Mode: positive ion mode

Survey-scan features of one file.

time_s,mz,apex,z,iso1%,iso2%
358,635.250,3.2e3,1,25,-
358,147.034,2.2e3,-,-,-
359,81.521,1.8e4,-,-,-
359,229.139,2.5e3,-,-,-
359,303.647,1.3e4,2,30,-
359,659.250,1.2e4,1,27,-
359,349.104,2.7e3,2,38,-
359,495.326,2.6e3,-,-,-
359,302.213,1.1e4,1,19,-
359,643.280,1.0e4,1,28,-
359,349.099,3.1e3,2,33,-
359,652.292,2.2e3,1,44,-
360,473.197,1.1e4,1,19,-
360,500.270,9.8e3,1,22,-
360,516.239,9.3e3,1,25,-
360,258.623,8.7e3,-,-,-
360,337.272,7.0e3,1,22,-
360,361.271,6.8e3,1,26,-
360,524.271,5.6e3,-,-,-
360,460.281,5.2e3,1,25,-
360,270.622,4.9e3,-,-,-
360,455.186,3.6e3,1,24,-
360,590.319,8.1e3,1,32,-
360,479.186,7.5e3,-,-,-
360,497.197,6.3e3,1,23,-
360,540.240,4.9e3,-,-,-
360,508.342,2.5e3,-,-,-
361,318.878,9.3e3,-,-,-
361,319.198,5.7e3,-,-,-
361,77.038,3.0e3,-,-,-
361,457.398,1.5e4,1,28,-
361,558.292,8.3e3,-,-,-
361,330.124,8.0e3,2,43,-
361,760.583,6.2e3,-,-,-
361,627.294,6.0e3,-,-,-
361,483.247,5.7e3,-,-,-
361,319.192,2.5e3,-,-,-
361,645.281,2.5e3,1,28,-
361,518.289,2.2e3,2,59,-
361,321.624,1.5e4,2,36,-
361,271.660,1.3e4,2,45,-
361,520.752,8.1e3,-,-,-
361,539.312,7.8e3,2,55,-
361,313.635,6.3e3,2,41,-
361,588.310,4.7e3,1,42,-
361,551.312,3.7e3,2,67,-
361,283.661,3.0e3,-,-,-
361,437.374,2.9e3,1,32,-
361,177.956,2.8e3,-,-,-
361,582.291,2.5e3,-,-,-
362,628.289,7.8e3,1,29,-
362,327.077,3.7e3,1,23,-
362,333.621,3.5e3,2,40,-
362,258.133,2.3e3,-,-,-
362,147.037,2.4e3,-,-,-
362,436.289,5.4e3,-,-,-
363,313.234,3.1e3,-,-,-
364,472.344,2.8e3,-,-,-
364,217.104,3.1e3,-,-,-
364,289.153,2.8e3,-,-,-
364,369.350,1.8e4,1,28,-
365,435.287,1.6e4,-,-,-
365,341.303,4.6e3,-,-,-
365,217.107,2.7e3,-,-,-
365,129.978,2.7e3,-,-,-
365,354.283,2.7e3,-,-,-
365,468.369,2.5e3,1,32,-
366,330.335,1.0e4,1,21,-
366,491.245,7.4e3,-,-,-
366,255.945,1.2e4,-,-,-
366,246.125,4.2e3,-,-,-
366,146.980,2.3e3,-,-,-
366,386.327,2.3e3,1,39,-
367,475.278,5.3e3,-,-,-
367,256.954,3.0e3,-,-,-
367,235.169,1.6e4,1,18,-
367,225.911,3.5e3,-,-,-
367,466.293,7.5e3,1,21,-
368,239.966,7.9e3,-,-,-
368,273.646,7.2e3,2,31,-
368,530.321,4.1e3,-,-,-
368,82.017,3.2e3,-,-,-
368,528.309,5.9e3,1,25,-
368,363.289,3.6e3,1,25,-
369,313.272,1.7e4,1,22,-
369,246.623,5.5e3,-,-,-
369,476.279,4.4e3,1,25,-
369,492.244,4.2e3,1,25,-
369,229.142,2.8e3,-,-,-
369,546.356,1.0e4,1,25,-
369,237.002,2.4e3,-,-,-
369,570.353,1.1e4,1,31,-
369,246.129,4.1e3,-,-,-
369,627.531,2.9e3,-,-,-
370,304.656,3.1e3,2,56,-
370,292.655,3.1e3,-,-,-
370,462.297,8.9e3,1,23,-
370,133.063,2.7e3,-,-,-
370,177.953,2.4e3,-,-,-
370,496.567,1.0e4,-,-,-
370,301.075,3.4e3,-,-,-
370,301.635,3.2e3,2,40,-
370,534.295,3.1e3,1,26,-
370,268.660,2.9e3,-,-,-
370,515.271,2.8e3,1,32,-
370,336.219,2.5e3,-,-,-
370,580.291,1.6e4,1,29,8
370,309.623,8.0e3,2,32,-
370,452.317,5.9e3,1,22,-
370,597.280,4.7e3,1,32,-
370,276.654,4.6e3,-,-,-
370,240.102,3.3e3,-,-,-
370,268.656,2.6e3,-,-,-
370,177.958,2.5e3,-,-,-
370,335.189,2.5e3,-,-,-
370,564.315,2.4e3,1,42,-
371,452.324,6.4e3,1,21,-
371,82.015,3.2e3,-,-,-
371,217.107,3.1e3,-,-,-
372,225.911,3.4e3,-,-,-
372,184.002,9.3e3,-,-,-
373,437.195,2.3e3,-,-,-
373,259.631,4.7e3,2,33,-
373,502.291,4.0e3,1,27,-
373,218.151,3.1e3,-,-,-
374,125.085,3.2e3,-,-,-
374,505.310,9.1e3,1,19,-
374,229.142,2.9e3,-,-,-
374,412.340,2.8e3,-,-,-
374,398.327,2.6e3,-,-,-
374,332.330,2.4e3,-,-,-
374,303.231,6.8e3,1,18,-
374,526.287,4.1e3,-,-,-
375,239.966,7.7e3,-,-,-
375,499.214,4.4e3,1,24,-
375,246.129,3.8e3,-,-,-
375,542.253,3.4e3,-,-,-
375,796.539,1.2e4,1,37,9
375,246.125,3.7e3,-,-,-
375,630.310,5.7e3,-,-,-
375,548.297,5.7e3,1,27,-
375,334.630,3.7e3,2,37,-
375,284.665,2.4e3,-,-,-
375,647.298,2.2e3,-,-,-
375,253.232,2.2e3,-,-,-
376,757.468,8.4e3,-,-,-
376,253.235,2.6e3,-,-,-
376,316.231,1.3e4,1,17,-
376,363.288,4.8e3,1,25,-
376,297.260,4.1e3,-,-,-
376,336.308,1.7e4,1,18,-
376,255.628,8.9e3,2,24,-
376,329.209,8.3e3,1,18,-
376,279.229,3.9e3,1,23,-
376,165.105,3.4e3,-,-,-
376,530.321,3.2e3,-,-,-
376,560.222,2.8e3,-,-,-
376,396.330,2.2e3,-,-,-
377,151.096,9.9e3,-,-,-
377,538.247,8.8e3,1,32,-
377,490.223,6.4e3,-,-,-
377,473.265,5.1e3,2,48,-
377,661.264,4.6e3,1,38,-
377,645.297,4.5e3,1,36,-
377,279.233,4.0e3,1,22,-
377,555.235,4.0e3,-,-,-
377,352.305,3.8e3,-,-,-
377,401.287,3.8e3,-,-,-
377,288.600,3.7e3,-,-,-
377,510.212,3.2e3,-,-,-
377,691.459,3.1e3,-,-,-
377,331.137,3.1e3,2,39,-
377,729.417,2.8e3,-,-,-
377,265.596,2.8e3,-,-,-
377,125.087,2.7e3,-,-,-
377,379.303,2.3e3,-,-,-
377,605.307,9.2e3,-,-,-
377,390.338,4.8e3,-,-,-
377,433.232,4.0e3,-,-,-
377,622.200,2.2e3,-,-,-
377,611.248,2.8e3,-,-,-
378,486.299,5.3e3,2,52,-
378,685.391,4.2e3,1,40,-
378,259.147,3.7e3,-,-,-
378,664.728,3.1e3,-,-,-
378,472.212,3.1e3,-,-,-
378,513.763,3.0e3,-,-,-
378,987.567,7.3e3,1,44,-
378,647.435,6.0e3,-,-,-
378,540.315,3.3e3,2,52,-
378,505.275,3.0e3,2,52,-
378,258.133,2.4e3,-,-,-
378,343.194,2.3e3,-,-,-
378,557.798,7.7e3,2,42,-
378,618.247,5.3e3,-,-,-
378,619.264,4.4e3,1,34,-
378,493.791,3.1e3,-,-,-
378,587.306,2.9e3,-,-,-
378,342.333,2.6e3,-,-,-
378,260.159,2.5e3,-,-,-
378,997.683,2.3e3,-,-,-
378,681.232,2.3e3,-,-,-
378,648.275,2.2e3,1,54,-
379,507.321,1.9e4,2,59,-
379,991.667,1.7e4,1,46,13
379,526.300,1.6e4,2,58,-
379,762.979,1.5e4,2,75,-
379,502.347,1.4e4,1,31,-
379,301.634,1.3e4,2,39,-
379,518.732,9.8e3,-,-,-
379,289.177,9.0e3,2,44,-
379,524.298,8.1e3,1,39,-
379,177.957,7.7e3,-,-,-
379,356.526,7.4e3,3,56,-
379,269.643,7.2e3,-,-,-
379,765.978,6.9e3,2,90,-
379,318.617,6.8e3,-,-,-
379,318.118,6.4e3,-,-,-
379,586.305,6.2e3,1,44,-
379,258.643,5.5e3,-,-,-
379,797.476,4.4e3,2,75,-
379,565.782,4.3e3,-,-,-
379,599.439,4.2e3,1,31,-
379,534.789,4.0e3,1,38,-
379,482.734,3.4e3,-,-,-
379,805.467,3.4e3,2,91,-
379,296.620,2.9e3,-,-,-
379,754.988,2.6e3,2,98,-
379,543.272,2.5e3,2,51,-
379,351.200,2.5e3,-,-,-
379,564.314,1.5e4,1,30,18
379,475.214,7.3e3,-,-,-
379,620.690,6.6e3,-,-,-
379,602.275,6.3e3,-,-,-
379,641.365,5.4e3,1,39,-
379,374.187,4.8e3,2,42,-
379,664.244,3.6e3,-,-,-
379,557.289,3.3e3,-,-,-
379,326.111,2.5e3,2,42,-
379,524.802,2.5e3,-,-,-
379,522.796,2.3e3,-,-,-
379,403.765,2.2e3,-,-,-
379,319.609,2.2e3,2,46,-
379,626.393,1.4e4,1,18,-
379,603.410,8.1e3,-,-,-
379,665.256,3.9e3,-,-,-
379,366.336,3.6e3,1,29,-
379,297.147,3.5e3,-,-,-
379,321.183,2.4e3,2,40,-
379,311.620,2.3e3,-,-,-
380,184.072,1.3e4,-,-,-
380,277.154,1.1e4,-,-,-
380,648.462,2.8e3,1,33,-
380,327.121,2.6e3,-,-,-
380,304.610,2.4e3,-,-,-
380,528.318,1.4e4,2,39,-
380,576.655,1.1e4,-,-,-
380,246.125,3.3e3,-,-,-
380,504.343,2.9e3,-,-,-
380,783.567,2.4e3,-,-,-
381,559.383,1.3e4,-,-,-
381,570.352,5.9e3,1,28,-
381,522.589,4.1e3,-,-,-
381,258.130,2.6e3,-,-,-
381,273.166,2.4e3,2,43,-
381,301.071,2.3e3,-,-,-
381,365.136,9.4e3,1,21,-
381,604.438,4.7e3,-,-,-
381,299.169,3.4e3,-,-,-
381,424.343,2.4e3,-,-,-
381,532.620,1.0e4,-,-,-
381,606.307,9.9e3,1,29,-
381,322.631,4.8e3,2,35,-
381,623.302,2.7e3,-,-,-
381,553.313,8.0e3,1,27,-
381,233.190,2.5e3,-,-,-
382,399.251,1.6e4,-,-,-
382,516.380,8.7e3,-,-,-
382,437.199,4.4e3,-,-,-
382,488.583,4.9e3,-,-,-
382,337.276,3.8e3,1,24,-
382,217.107,3.0e3,-,-,-
382,547.232,2.6e3,-,-,-
382,517.394,2.6e3,-,-,-
382,402.353,7.3e3,1,19,-
382,509.288,7.0e3,-,-,-
382,465.258,5.7e3,1,23,-
382,229.139,2.8e3,-,-,-
382,255.140,2.8e3,-,-,-
382,435.812,2.4e3,-,-,-
382,121.064,2.3e3,-,-,-
383,472.360,1.3e4,1,29,-
383,428.332,1.2e4,1,24,-
383,255.945,9.8e3,-,-,-
383,184.002,7.4e3,-,-,-
383,239.966,7.1e3,-,-,-
383,356.279,5.1e3,-,-,-
383,165.991,3.5e3,-,-,-
383,435.807,3.0e3,-,-,-
383,332.331,1.6e4,1,24,-
383,271.154,8.2e3,-,-,-
383,315.179,4.1e3,-,-,-
383,761.580,3.9e3,-,-,-
383,400.550,3.8e3,-,-,-
383,405.468,3.5e3,-,-,-
383,227.127,3.2e3,-,-,-
383,282.907,3.1e3,-,-,-
383,256.954,2.5e3,-,-,-
383,317.209,1.6e4,1,17,-
383,271.151,7.6e3,-,-,-
383,377.210,3.3e3,1,31,-
383,168.024,2.3e3,-,-,-
384,272.933,5.8e3,-,-,-
384,327.250,4.3e3,1,20,-
384,229.142,3.1e3,-,-,-
384,303.231,4.2e3,1,26,-
384,125.087,3.0e3,-,-,-
385,217.107,3.1e3,-,-,-
386,258.133,2.8e3,1,27,-
386,587.159,4.0e3,-,-,-
386,305.245,3.8e3,1,27,-
386,648.210,3.0e3,1,49,-
386,310.104,2.5e3,-,-,-
386,536.228,8.6e3,-,-,-
386,301.609,8.0e3,2,33,-
386,278.604,7.7e3,-,-,-
386,581.252,6.1e3,1,21,-
386,268.633,5.3e3,-,-,-
386,586.238,4.8e3,-,-,-
386,252.142,4.6e3,-,-,-
386,564.260,4.4e3,1,51,-
386,538.222,3.8e3,-,-,-
386,287.609,3.3e3,-,-,-
386,810.597,3.3e3,-,-,-
386,548.283,3.2e3,-,-,-
386,780.545,2.9e3,-,-,-
386,648.218,2.7e3,1,53,-
386,603.233,2.7e3,-,-,-
386,310.606,2.4e3,-,-,-
386,293.618,2.3e3,2,43,-
386,498.231,1.4e4,-,-,-
386,459.245,1.3e4,-,-,-
386,251.642,1.3e4,2,36,-
386,997.556,1.3e4,1,42,13
386,457.204,9.6e3,1,23,-
386,480.817,8.7e3,-,-,-
386,725.555,6.5e3,1,36,-
386,518.755,4.8e3,-,-,-
386,500.284,4.0e3,-,-,-
386,959.604,3.9e3,1,48,-
386,419.251,2.5e3,-,-,-
386,510.767,2.2e3,-,-,-
387,470.384,1.5e4,-,-,-
387,308.293,9.7e3,1,22,-
387,284.330,5.3e3,-,-,-
387,475.414,3.3e3,-,-,-
387,778.927,2.9e3,2,87,-
387,513.318,2.8e3,-,-,-
387,539.278,9.3e3,2,57,-
387,531.291,4.1e3,2,66,-
387,512.316,7.3e3,2,72,-
387,644.262,5.7e3,-,-,-
387,489.774,2.8e3,-,-,-
387,321.208,2.8e3,-,-,-
388,544.757,1.1e4,-,-,-
388,177.957,5.5e3,-,-,-
388,368.352,2.6e3,-,-,-
388,791.969,2.4e3,2,85,-
388,623.298,1.8e4,1,26,-
388,478.277,1.8e4,2,50,-
388,528.363,1.7e4,1,21,-
388,289.658,1.4e4,2,32,-
388,590.329,9.7e3,1,37,-
388,184.072,7.5e3,-,-,-
388,955.542,7.0e3,1,53,-
388,497.251,6.5e3,2,44,-
388,331.127,5.2e3,-,-,-
388,802.001,5.1e3,2,98,-
388,373.869,4.3e3,3,57,-
388,583.814,3.6e3,2,60,-
388,364.263,3.5e3,-,-,-
388,550.316,3.4e3,-,-,-
388,805.501,3.3e3,2,67,-
388,757.922,3.2e3,1,40,-
388,805.003,3.2e3,2,99,-
388,507.295,3.1e3,-,-,-
388,836.502,2.8e3,2,93,-
388,477.777,2.2e3,-,-,-
388,372.346,1.0e4,1,25,-
388,552.317,7.2e3,2,55,-
388,533.843,6.1e3,-,-,-
388,282.652,5.7e3,2,31,-
388,417.235,5.6e3,1,25,-
388,518.774,5.4e3,-,-,-
388,331.622,4.7e3,-,-,-
388,309.630,2.6e3,-,-,-
388,591.801,2.3e3,-,-,-
389,266.284,1.6e4,1,18,-
389,456.218,9.5e3,-,-,-
389,314.642,9.3e3,2,44,-
